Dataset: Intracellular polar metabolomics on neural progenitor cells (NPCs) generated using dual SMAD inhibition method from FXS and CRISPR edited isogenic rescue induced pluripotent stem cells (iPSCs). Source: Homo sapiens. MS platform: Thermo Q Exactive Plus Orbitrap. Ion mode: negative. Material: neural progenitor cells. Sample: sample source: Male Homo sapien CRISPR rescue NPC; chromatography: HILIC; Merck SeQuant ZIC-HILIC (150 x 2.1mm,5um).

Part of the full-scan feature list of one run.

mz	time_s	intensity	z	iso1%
145.079	493	2.5e5	-	-
145.042	493	2.4e5	-	-
145.116	493	2.4e5	-	-
110.007	493	2.2e5	-	-
145.070	493	2.1e5	-	-
300.040	493	1.8e5	-	-
367.052	493	1.8e5	-	-
144.001	493	1.6e5	-	-
97.039	493	1.5e5	-	-
259.057	493	1.5e5	1	10
771.122	493	1.5e5	-	-
126.055	493	1.3e5	-	-
157.030	493	1.1e5	-	-
350.056	493	8.1e4	-	-
146.058	495	7.9e5	-	-
257.078	495	5.6e5	1	15
189.003	495	4.2e5	-	-
358.046	495	2.3e5	-	-
365.036	495	2.2e5	1	13
145.005	495	2.2e5	-	-
73.568	495	1.6e5	-	-
132.037	495	1.5e5	-	-
139.050	495	1.2e5	-	-
97.180	495	1.1e5	-	-
274.105	495	1.1e5	-	-
278.999	495	9.2e4	-	-
203.067	495	8.7e4	-	-
139.003	495	8.4e4	-	-
341.051	495	8.2e4	-	-
359.043	495	7.8e5	1	15
234.991	496	6.8e5	1	9
351.057	496	6.4e5	1	24
99.044	496	5.3e5	-	-
74.023	496	4.5e5	-	-
330.980	496	3.3e5	1	12
145.044	496	2.1e5	-	-
96.044	496	1.2e5	-	-
272.078	496	9.7e4	-	-
168.014	496	9.5e4	-	-
127.002	498	2.7e5	-	-
84.044	498	2.0e5	-	-
371.083	498	2.0e5	-	-
275.089	498	1.4e5	-	-
238.072	498	1.1e5	-	-
303.039	498	8.5e4	-	-
379.069	498	2.3e5	1	20
205.061	499	3.5e5	-	-
122.043	499	2.0e5	-	-
223.072	499	1.4e5	-	-
205.159	499	1.3e5	-	-
228.051	499	1.2e5	-	-
157.086	499	1.0e5	-	-
305.063	499	8.1e4	-	-
253.056	499	7.6e4	-	-
132.048	500	2.0e5	-	-
187.072	500	9.2e4	-	-
240.051	500	7.6e4	-	-
466.124	502	5.6e5	1	16
319.027	502	4.7e5	-	-
175.034	502	4.6e5	-	-
450.129	502	3.6e5	1	18
337.078	502	3.1e5	1	21
517.141	502	2.0e5	1	25
224.056	502	1.8e5	-	-
179.082	502	1.6e5	-	-
74.992	502	1.3e5	-	-
180.066	502	1.1e5	-	-
335.063	502	9.6e4	-	-
242.067	502	9.2e4	-	-
150.041	502	8.0e4	-	-
353.073	502	1.8e5	1	11
130.040	503	8.8e5	-	-
71.012	503	8.7e5	-	-
90.008	503	8.5e5	-	-
91.029	503	8.1e5	-	-
120.056	503	7.9e5	-	-
134.035	503	7.0e5	-	-
159.067	503	6.7e5	-	-
105.045	503	6.4e5	-	-
186.078	503	5.9e5	-	-
147.067	503	4.7e5	-	-
144.056	503	3.8e5	-	-
473.163	503	3.7e5	1	20
173.046	503	3.6e5	-	-
160.051	503	3.5e5	-	-
202.073	503	3.1e5	-	-
135.055	503	2.4e5	-	-
225.089	503	2.2e5	-	-
241.084	503	2.0e5	-	-
211.073	503	2.0e5	-	-
239.105	503	1.8e5	-	-
226.073	503	1.8e5	-	-
191.056	503	1.7e5	-	-
243.100	503	1.6e5	-	-
230.104	503	1.4e5	-	-
255.100	503	1.4e5	-	-
174.952	503	1.4e5	-	-
224.094	503	1.3e5	-	-
253.084	503	1.2e5	-	-
109.028	503	1.2e5	-	-
242.104	503	1.2e5	-	-
299.097	503	1.1e5	1	15
251.105	503	1.1e5	-	-
364.089	503	1.1e5	-	-
267.100	503	1.1e5	-	-
537.168	503	9.3e4	-	-
249.089	503	9.3e4	-	-
269.116	503	9.3e4	-	-
282.111	503	9.1e4	-	-
252.100	503	8.6e4	-	-
268.095	503	8.5e4	-	-
281.116	503	8.2e4	-	-
235.072	503	8.0e4	-	-
257.116	503	7.7e4	-	-
533.136	503	7.6e4	1	22
503.162	505	2.1e5	1	21
117.054	505	1.9e5	-	-
193.072	505	1.3e5	-	-
265.019	505	1.3e5	-	-
670.175	505	1.1e5	-	-
379.083	505	9.4e4	-	-
209.030	505	8.6e4	-	-
530.173	505	1.3e5	1	20
154.946	506	9.0e5	-	-
144.066	506	7.0e5	-	-
170.045	506	6.7e5	-	-
124.039	506	5.7e5	-	-
119.034	506	4.6e5	-	-
377.086	506	2.8e5	-	-
406.903	506	2.4e5	-	-
173.957	506	2.0e5	-	-
232.924	506	1.9e5	-	-
471.105	506	1.8e5	1	19
74.992	506	1.2e5	-	-
100.984	506	1.1e5	-	-
305.012	506	8.6e4	-	-
412.032	506	2.2e5	1	12
302.100	506	2.0e5	1	22
193.035	507	4.2e5	-	-
208.934	507	1.9e5	-	-
174.954	507	1.4e5	-	-
185.111	507	1.1e5	-	-
212.056	507	9.9e4	-	-
321.130	507	9.6e4	-	-
122.975	507	9.5e4	-	-
189.053	507	9.4e4	-	-
138.019	507	9.2e4	-	-
171.077	507	8.7e4	-	-
359.169	507	8.6e4	-	-
143.070	507	8.0e4	-	-
139.006	507	7.7e4	-	-
243.062	508	5.3e5	-	-
265.083	508	1.0e5	-	-
377.002	508	1.0e5	-	-
182.045	509	4.3e5	-	-
162.022	509	1.7e5	-	-
212.075	509	1.4e5	-	-
157.013	509	1.4e5	-	-
138.055	509	1.3e5	-	-
189.040	509	1.3e5	-	-
232.065	509	1.1e5	-	-
143.045	509	1.0e5	-	-
116.927	509	8.7e4	-	-
278.034	509	8.3e4	-	-
370.137	509	2.0e5	1	11
295.093	510	2.1e5	1	19
254.078	510	1.8e5	-	-
194.905	510	1.4e5	-	-
110.974	510	1.4e5	-	-
391.094	510	1.1e5	-	-
103.998	510	9.7e4	-	-
137.939	510	8.1e4	-	-
236.056	511	1.3e5	-	-
304.061	511	1.1e5	-	-
494.119	511	1.0e5	1	25
324.093	511	9.4e4	-	-
243.044	512	7.1e5	-	-
90.985	512	5.1e5	-	-
152.534	512	4.1e5	-	-
160.006	512	2.8e5	-	-
488.162	512	2.6e5	1	22
254.067	512	1.9e5	-	-
230.068	512	1.6e5	-	-
209.056	512	1.3e5	-	-
89.036	512	1.0e5	-	-
635.144	512	4.9e5	1	28
613.161	512	4.0e5	1	31
261.055	512	1.7e5	1	13
91.029	513	7.9e5	-	-
92.024	513	7.7e5	-	-
122.035	513	7.5e5	-	-
136.050	513	7.0e5	-	-
156.066	513	5.8e5	-	-
175.062	513	5.0e5	-	-
108.019	513	4.3e5	-	-
147.067	513	4.2e5	-	-
107.024	513	3.7e5	-	-
107.043	513	3.5e5	-	-
149.046	513	3.3e5	-	-
124.050	513	3.2e5	-	-
